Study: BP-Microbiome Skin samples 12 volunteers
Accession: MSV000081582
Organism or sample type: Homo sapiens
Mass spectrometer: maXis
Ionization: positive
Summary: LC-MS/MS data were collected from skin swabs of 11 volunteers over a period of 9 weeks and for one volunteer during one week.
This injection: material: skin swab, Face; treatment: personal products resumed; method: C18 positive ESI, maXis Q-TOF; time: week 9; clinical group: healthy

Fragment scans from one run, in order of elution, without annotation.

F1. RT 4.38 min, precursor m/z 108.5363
87.491:119 98.511:999

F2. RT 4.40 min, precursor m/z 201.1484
111.114:292 127.111:234 137.095:194 159.970:257 168.076:315 175.065:234 182.128:234 183.148:216 185.116:230 188.982:27 196.051:203 201.151:999

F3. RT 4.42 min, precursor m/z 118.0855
117.071:122 117.968:150 118.022:78 118.086:999

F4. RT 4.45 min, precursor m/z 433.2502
127.078:557 145.104:615 167.070:586 180.066:557 227.125:999 249.099:701 285.086:519 285.186:519 286.040:509 387.806:615 395.213:557 395.268:538 397.237:720 398.234:586 415.244:653 417.271:922 431.279:519 431.708:653

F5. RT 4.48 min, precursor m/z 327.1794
146.835:282 167.106:317 171.012:371 179.101:262 214.124:242 215.137:292 225.177:247 231.131:247 234.127:262 273.180:282 274.179:331 293.215:257 308.223:287 310.181:257 320.182:317 325.164:366 325.203:272 327.178:999

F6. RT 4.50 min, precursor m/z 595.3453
167.067:423 173.137:469 183.066:522 221.183:461 234.148:430 256.205:438 263.102:592 267.132:492 268.866:492 305.139:453 321.111:446 375.207:476 525.306:577 536.284:453 549.288:553 572.621:584 590.212:522 595.347:999

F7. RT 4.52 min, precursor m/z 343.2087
97.065:412 105.030:351 123.079:412 143.109:427 151.067:488 152.036:663 190.126:465 195.122:374 205.116:541 227.153:480 267.166:397 289.177:450 293.215:366 298.165:412 308.196:579 309.191:397 327.225:602 343.209:999

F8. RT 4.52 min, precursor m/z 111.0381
88.020:767 99.134:256 108.018:999

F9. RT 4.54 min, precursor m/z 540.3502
87.047:295 117.035:193 119.954:222 137.062:232 143.111:193 149.065:196 177.054:362 177.118:206 184.119:216 257.101:176 283.193:219 304.254:186 316.699:315 317.977:209 327.158:305 389.236:186 537.320:196 540.351:999

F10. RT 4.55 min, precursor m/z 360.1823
105.040:619 111.078:468 157.105:579 163.076:579 163.099:389 182.037:412 183.104:404 188.127:516 189.110:476 202.106:460 215.184:428 219.074:579 261.039:420 279.209:476 309.201:999 325.225:420 326.208:428 333.152:452

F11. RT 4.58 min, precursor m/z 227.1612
81.032:453 97.098:547 105.032:453 123.079:453 126.090:377 133.006:594 161.048:594 175.151:424 179.980:500 191.089:424 191.141:377 192.140:405 193.153:443 194.099:556 209.118:613 209.147:999 210.045:613 211.130:566

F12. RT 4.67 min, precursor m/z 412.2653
96.090:735 165.095:846 180.138:791 187.150:860 191.106:694 205.116:777 209.092:818 251.102:680 267.164:901 281.065:680 299.213:985 343.010:763 367.183:860 375.172:874 383.173:901 395.270:763 397.254:694 405.943:999

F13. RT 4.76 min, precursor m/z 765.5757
133.102:82 183.171:86 240.232:515 241.236:129 262.213:102 307.267:128 343.300:121 344.299:122 364.878:104 365.276:999 366.286:322 371.726:101 407.250:106 445.266:84 452.286:85 695.370:78 745.366:94 763.468:94

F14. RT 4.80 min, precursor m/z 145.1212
84.956:321 89.062:542 103.075:820 107.071:257 118.076:193 125.980:257 145.121:999

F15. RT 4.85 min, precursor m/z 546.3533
89.064:639 137.069:577 137.093:618 150.137:649 164.062:587 166.085:628 178.052:659 215.129:598 232.142:679 263.080:700 288.250:566 313.182:999 315.148:598 317.223:577 340.192:844 374.003:587 413.237:618 472.361:587

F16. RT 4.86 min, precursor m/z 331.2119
98.101:418 105.034:588 125.096:772 127.110:376 136.047:489 137.058:376 138.107:517 149.061:935 153.090:468 181.126:383 189.119:999 209.113:418 271.091:418 275.112:397 279.192:425 294.176:425 295.189:418 313.198:652

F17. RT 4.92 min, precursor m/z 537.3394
85.063:289 89.064:398 123.118:271 127.110:294 133.083:353 140.068:280 165.125:298 166.128:312 171.139:999 195.122:289 243.127:303 287.143:357 306.171:280 333.174:307 363.221:294 382.201:280 463.164:307 535.322:638

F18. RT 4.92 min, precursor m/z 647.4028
89.056:837 113.056:372 131.085:383 133.085:668 171.137:999 209.092:395 239.138:349 263.202:401 327.192:459 350.212:395 442.137:383 460.277:360 630.004:412 630.388:372 635.332:401 638.871:563 639.889:354 639.903:441

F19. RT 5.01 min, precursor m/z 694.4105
99.045:139 133.085:474 164.080:101 171.138:999 172.140:128 221.139:160 283.175:196 327.203:130 463.255:208 682.922:174 683.427:285 683.930:139 685.404:132 685.887:130 685.894:212 691.445:115 692.435:112 694.405:169

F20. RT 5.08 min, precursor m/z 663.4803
89.060:75 137.083:68 171.137:158 177.051:63 188.127:793 189.128:110 206.137:226 207.141:64 330.262:251 332.244:999 333.244:307 334.244:99 345.666:67 354.226:107 355.222:75 609.360:63 644.593:72 647.417:83

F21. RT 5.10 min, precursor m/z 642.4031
89.057:154 133.084:234 135.107:152 171.138:999 172.141:241 188.130:154 281.986:152 287.147:161 354.227:372 355.267:323 439.183:159 503.294:175 525.283:154 625.380:391 626.386:199 637.401:154 638.369:159 642.406:699

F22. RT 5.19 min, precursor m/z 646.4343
89.056:137 133.087:133 135.089:131 170.079:129 171.137:978 172.145:232 245.130:137 299.181:122 321.154:178 341.098:139 353.121:126 356.200:122 481.215:141 533.350:126 629.408:238 629.485:150 630.412:169 646.436:999

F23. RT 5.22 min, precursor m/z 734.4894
89.058:178 133.086:520 171.138:999 171.180:178 172.141:196 233.118:152 255.026:194 273.130:160 328.153:191 409.245:160 426.721:191 456.217:167 487.252:173 564.176:167 606.365:160 640.224:157 680.494:186 734.488:941

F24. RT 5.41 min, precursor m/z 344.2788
99.080:480 107.085:456 110.104:472 123.112:519 147.086:543 163.073:669 167.077:637 191.067:527 199.088:417 219.141:456 240.238:621 253.211:692 284.210:527 311.133:448 311.218:417 326.263:448 340.180:511 344.275:999

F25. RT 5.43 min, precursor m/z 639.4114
95.083:282 133.083:376 155.142:251 199.168:999 201.104:251 251.077:235 272.146:325 277.094:247 284.257:235 295.162:259 354.258:357 359.159:247 371.244:251 376.209:235 444.021:274 578.803:294 622.870:262 630.887:353

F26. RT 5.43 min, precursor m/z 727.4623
124.082:516 137.058:549 158.005:549 177.112:982 195.122:549 198.864:599 199.169:999 200.170:691 306.161:799 318.296:599 332.266:508 349.896:524 365.137:508 377.231:624 413.293:699 463.285:516 718.954:633 719.953:575

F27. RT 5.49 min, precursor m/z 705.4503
87.047:118 89.057:200 111.013:123 133.085:338 179.096:121 179.128:120 185.151:128 199.168:999 283.159:113 288.158:134 339.188:113 375.191:114 511.767:116 689.480:116 696.935:188 698.461:113 700.417:139 705.457:202

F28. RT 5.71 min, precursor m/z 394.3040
110.067:407 133.084:359 156.078:999 165.120:263 171.103:305 188.892:281 193.031:323 213.139:269 219.139:395 298.213:257 299.199:275 337.196:299 339.265:341 348.184:251 351.143:317 374.229:251 378.271:269 394.306:933

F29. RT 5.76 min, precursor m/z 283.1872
98.101:182 111.043:121 123.114:115 149.131:143 179.141:112 191.103:137 198.898:149 199.091:137 211.170:191 214.022:152 238.144:161 239.124:137 265.131:137 265.261:225 266.204:149 267.200:179 281.256:137 283.189:999

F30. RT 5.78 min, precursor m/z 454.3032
81.072:94 89.061:104 137.059:105 138.046:75 155.072:110 177.110:128 189.138:77 191.150:81 198.990:77 199.168:999 200.173:120 201.172:106 205.150:85 307.174:137 351.717:75 445.786:107 446.295:132 448.254:75

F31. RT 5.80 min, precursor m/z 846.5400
171.118:199 199.169:999 200.170:255 309.205:185 383.257:305 410.143:188 442.263:188 483.360:170 489.203:217 489.296:313 506.188:211 540.214:164 580.153:170 657.278:170 730.452:161 832.522:176 844.470:164 846.542:659

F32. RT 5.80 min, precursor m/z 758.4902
111.076:149 121.041:155 131.074:138 133.089:158 159.124:186 169.083:146 175.102:135 179.131:131 199.169:999 226.223:129 270.175:146 285.133:129 302.309:129 382.258:226 383.265:138 395.260:149 598.724:129 758.489:324

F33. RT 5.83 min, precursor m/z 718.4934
87.043:45 133.086:96 177.111:84 188.127:580 189.135:97 199.169:999 200.171:158 206.141:121 207.143:47 331.248:48 360.274:600 361.276:106 701.453:50 701.464:50 701.486:51 702.471:56 703.482:51 718.494:554

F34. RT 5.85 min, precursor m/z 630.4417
81.054:54 89.062:55 99.043:49 135.103:59 176.103:55 177.115:55 199.169:999 200.172:127 331.241:50 361.229:58 422.077:49 521.323:51 526.205:51 585.341:49 595.387:50 613.414:121 628.430:62 630.439:434

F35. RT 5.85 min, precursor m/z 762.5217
133.087:156 143.119:112 199.169:999 200.173:277 201.169:87 221.125:131 231.099:106 236.968:99 243.198:116 320.802:102 334.100:87 361.266:101 367.992:85 382.262:139 614.869:112 743.476:89 745.494:122 762.523:775

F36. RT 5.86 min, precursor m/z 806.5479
131.071:177 132.120:172 199.170:999 251.222:146 275.214:142 303.149:125 335.006:137 368.201:123 382.260:175 447.261:165 448.275:130 466.204:137 466.251:139 757.486:128 758.493:125 789.513:139 803.523:154 806.545:383

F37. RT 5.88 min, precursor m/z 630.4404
133.089:196 134.093:229 143.111:248 188.123:215 199.168:999 201.172:207 275.128:244 293.211:229 311.229:207 326.143:233 339.704:211 575.282:266 612.399:274 613.402:233 614.434:215 627.716:259 628.414:204 630.438:725

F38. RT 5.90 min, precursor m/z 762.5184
87.041:413 118.091:369 133.100:507 199.170:999 200.169:637 201.178:514 227.202:369 239.129:369 239.149:391 267.142:369 274.215:369 290.176:413 369.254:507 401.230:405 437.198:369 598.329:449 650.430:420 759.538:442

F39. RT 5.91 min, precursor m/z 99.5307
88.024:999 97.023:572

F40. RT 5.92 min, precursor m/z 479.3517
97.096:77 99.043:81 119.088:79 175.104:88 241.113:79 271.206:89 293.205:89 296.293:999 297.296:197 298.299:87 324.924:92 351.161:77 400.677:84 427.276:87 444.943:93 455.178:84 477.288:118 479.348:397

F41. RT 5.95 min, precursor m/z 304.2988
91.050:852 91.088:573 92.054:735 93.066:235 107.086:529 113.893:265 156.154:485 159.122:602 212.239:999 216.151:367 248.726:412 269.205:955 270.215:441 271.166:412 272.169:808 284.355:720 287.226:558 288.145:720

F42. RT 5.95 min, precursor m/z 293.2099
101.059:444 109.105:461 133.100:350 137.095:632 147.074:316 171.134:418 179.054:444 194.119:538 197.124:307 215.068:401 247.205:452 258.218:401 275.109:367 275.202:529 277.220:341 282.063:444 290.055:299 293.211:999

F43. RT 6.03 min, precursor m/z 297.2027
156.134:386 159.117:348 195.119:443 225.759:158 233.185:373 239.250:348 263.150:487 264.119:164 279.205:228 279.234:487 295.223:196 297.199:999

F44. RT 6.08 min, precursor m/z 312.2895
76.078:179 81.070:141 105.069:202 111.074:170 121.100:157 137.139:189 143.102:154 149.060:141 149.099:138 177.128:183 185.043:154 261.223:144 273.226:179 277.226:150 279.237:147 295.267:279 297.236:170 312.285:999

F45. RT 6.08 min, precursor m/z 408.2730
95.083:202 104.069:196 107.086:228 111.082:164 121.093:187 125.056:164 158.959:171 187.106:168 195.120:174 203.020:168 237.200:174 263.086:202 265.215:174 284.113:205 368.682:174 387.176:171 406.192:234 408.273:999

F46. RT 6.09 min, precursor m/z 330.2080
105.034:503 109.061:343 113.061:389 117.072:397 122.084:480 149.056:999 177.160:328 185.032:587 185.121:496 218.198:458 233.228:320 241.145:313 253.205:374 285.153:397 310.153:503 311.282:412 312.278:336 313.169:351

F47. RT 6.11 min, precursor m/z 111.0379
88.025:726 96.011:960 97.012:986 97.027:882 99.012:908 100.027:817 106.041:947 109.018:999 111.036:701

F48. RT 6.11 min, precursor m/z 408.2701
97.104:481 125.101:460 163.007:331 172.941:316 187.003:316 199.057:374 211.104:388 227.198:431 260.003:489 279.020:367 308.150:309 335.187:381 345.152:331 365.053:374 384.084:316 387.188:323 392.215:345 408.269:999

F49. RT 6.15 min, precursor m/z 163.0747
93.068:198 105.031:495 106.034:258 143.997:233 163.073:999

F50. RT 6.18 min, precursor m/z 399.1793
125.070:259 133.100:285 142.938:217 147.114:268 149.065:221 160.945:217 165.162:221 188.130:221 189.130:264 193.164:242 217.031:230 285.147:302 297.295:259 335.199:268 339.251:285 365.228:391 383.294:293 399.178:999

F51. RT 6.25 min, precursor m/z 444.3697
104.040:125 115.078:166 168.143:136 173.145:159 243.211:125 266.177:145 298.120:168 304.778:139 336.663:127 347.227:127 356.137:125 364.305:139 407.330:120 425.307:127 427.288:132 429.176:120 429.316:118 444.368:999

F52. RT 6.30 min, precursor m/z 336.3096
77.002:51 107.086:601 109.026:271 138.133:474 151.097:322 152.097:296 201.141:279 218.151:457 227.172:390 271.225:567 289.199:474 302.216:483 303.225:347 314.210:610 317.265:432 319.187:347 319.286:999 320.295:339

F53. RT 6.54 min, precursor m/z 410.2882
105.069:43 134.090:60 151.098:39 157.102:54 175.107:39 177.112:53 209.104:47 210.111:78 280.217:107 310.090:46 311.248:48 387.246:44 392.264:60 392.293:40 394.201:41 403.324:58 408.309:49 410.288:999

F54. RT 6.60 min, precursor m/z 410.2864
101.073:199 147.122:193 151.095:173 202.106:183 206.128:183 209.032:163 265.180:146 279.156:179 299.244:156 311.127:222 311.251:242 311.297:173 312.260:186 312.914:166 350.707:169 392.274:199 392.302:189 410.289:999

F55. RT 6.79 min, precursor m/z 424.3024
107.067:69 163.060:75 167.068:67 180.089:67 210.104:67 239.167:72 242.911:81 253.220:66 324.325:120 324.376:67 376.271:72 385.192:88 390.332:72 405.183:84 417.816:68 422.257:70 422.355:72 424.302:999

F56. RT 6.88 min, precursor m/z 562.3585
127.143:215 133.085:540 171.113:208 177.111:487 227.120:200 247.161:208 250.155:200 251.083:204 255.227:204 267.229:244 294.173:211 345.241:244 449.752:211 465.389:487 482.405:999 483.398:405 543.332:229 544.640:204

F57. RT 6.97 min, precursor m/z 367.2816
107.082:52 183.109:69 220.218:85 239.059:64 293.192:67 309.275:69 311.185:58 324.143:47 324.326:113 325.326:58 329.202:91 331.265:56 348.249:211 348.752:81 349.247:110 365.141:44 365.261:89 367.281:999

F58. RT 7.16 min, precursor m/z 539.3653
85.068:85 89.059:376 111.044:140 133.084:319 155.067:175 237.222:103 281.248:999 282.247:140 296.148:95 315.688:106 327.203:86 457.348:262 458.348:232 530.857:126 533.339:142 533.824:163 537.347:125 539.372:198

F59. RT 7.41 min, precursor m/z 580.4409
89.035:45 89.062:47 109.101:60 133.086:163 135.117:48 140.068:331 177.108:107 178.118:45 219.211:186 281.247:999 282.250:327 295.189:45 328.207:46 370.306:45 413.321:49 563.414:332 564.418:117 580.442:475

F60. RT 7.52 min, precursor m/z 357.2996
95.084:406 97.100:296 107.085:316 111.080:261 111.115:299 121.102:571 123.118:261 141.090:351 143.144:288 149.136:376 205.198:291 247.242:727 265.252:999 266.253:357 281.246:335 283.267:272 339.289:996 357.295:511

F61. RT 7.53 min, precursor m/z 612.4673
133.085:111 177.109:69 221.137:46 226.286:44 247.878:43 269.247:999 270.251:207 283.263:274 284.263:50 313.276:49 345.245:48 349.190:46 371.234:54 595.439:71 596.434:45 597.446:52 610.480:51 612.472:333

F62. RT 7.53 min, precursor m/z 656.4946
89.058:160 133.087:172 167.083:121 171.996:116 251.099:130 269.247:999 270.252:294 271.257:188 283.262:394 284.170:135 284.263:130 453.342:142 639.469:251 640.432:133 645.423:174 647.914:123 653.460:200 656.490:671

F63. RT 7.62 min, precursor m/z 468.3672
89.061:90 93.072:62 108.046:59 125.059:66 133.083:81 142.090:72 181.156:59 188.128:999 206.140:270 217.107:66 217.166:63 219.118:60 239.151:58 283.260:272 284.274:138 338.302:92 466.347:60 468.368:476

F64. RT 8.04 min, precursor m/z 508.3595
197.081:106 209.085:78 241.200:74 260.151:68 281.246:66 283.176:68 310.280:70 315.244:77 342.258:62 352.194:65 365.228:85 376.313:66 396.946:62 405.363:66 471.365:65 506.367:65 506.846:68 508.361:999

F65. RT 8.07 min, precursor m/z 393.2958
93.068:80 137.072:64 149.020:63 151.094:85 155.143:52 164.080:79 169.086:80 172.115:113 179.088:68 204.090:64 205.090:80 223.165:47 322.360:54 325.056:87 377.316:49 391.251:50 391.283:177 393.297:999

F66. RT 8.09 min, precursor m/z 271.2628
81.071:254 83.088:232 85.101:198 97.104:229 107.085:192 109.102:192 111.078:223 111.114:272 117.091:213 120.966:201 149.956:223 167.140:275 176.987:238 189.997:297 193.980:220 251.238:297 255.231:315 271.266:999

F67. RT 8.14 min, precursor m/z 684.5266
88.979:259 117.093:251 129.093:279 133.083:392 134.083:251 255.230:271 281.189:295 297.280:999 298.281:635 309.240:271 311.281:247 341.318:255 512.437:283 543.328:247 625.378:307 679.940:263 682.443:429 684.521:768

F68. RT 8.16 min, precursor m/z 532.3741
89.059:71 109.100:66 111.078:43 123.116:62 133.085:104 311.294:999 312.300:200 331.176:42 340.185:45 377.332:44 393.718:46 428.291:43 455.346:70 523.864:127 524.855:47 526.347:118 526.842:80 529.407:76

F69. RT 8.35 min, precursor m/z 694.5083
108.084:66 123.085:87 133.085:113 167.160:66 288.682:65 309.198:117 311.296:999 312.295:236 313.310:106 352.892:72 353.300:94 423.303:73 595.474:72 675.913:67 677.479:205 679.488:68 679.571:68 694.505:131

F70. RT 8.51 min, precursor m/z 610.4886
97.063:107 133.091:84 199.162:101 211.092:95 221.137:99 229.003:87 275.174:99 281.235:89 283.272:84 297.288:89 311.292:999 312.292:243 441.386:95 475.321:92 494.381:96 593.469:130 608.732:113 610.493:228

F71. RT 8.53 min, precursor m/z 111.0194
75.012:389 89.002:999 100.011:739 106.015:843 109.018:739

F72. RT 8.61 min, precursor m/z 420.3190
85.100:348 119.083:392 151.091:272 171.131:272 183.209:259 186.167:259 216.923:310 221.133:297 226.959:278 255.230:310 286.834:411 376.795:266 377.320:278 383.252:297 394.783:304 413.747:266 418.235:266 420.314:999

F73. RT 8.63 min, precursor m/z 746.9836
118.087:340 133.085:329 135.124:392 155.143:397 171.134:726 181.970:335 199.172:340 279.229:335 282.070:397 283.262:999 437.240:329 489.934:329 669.407:329 712.846:335 735.495:380 744.515:738 745.023:358 746.974:812

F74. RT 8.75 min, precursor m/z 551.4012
115.110:571 117.090:711 156.863:247 173.154:999 175.132:511 212.181:244 214.155:357 231.195:339 243.175:413 249.208:366 272.198:366 299.247:333 301.719:247 326.007:229 548.467:889 549.427:306 549.465:235 551.394:366
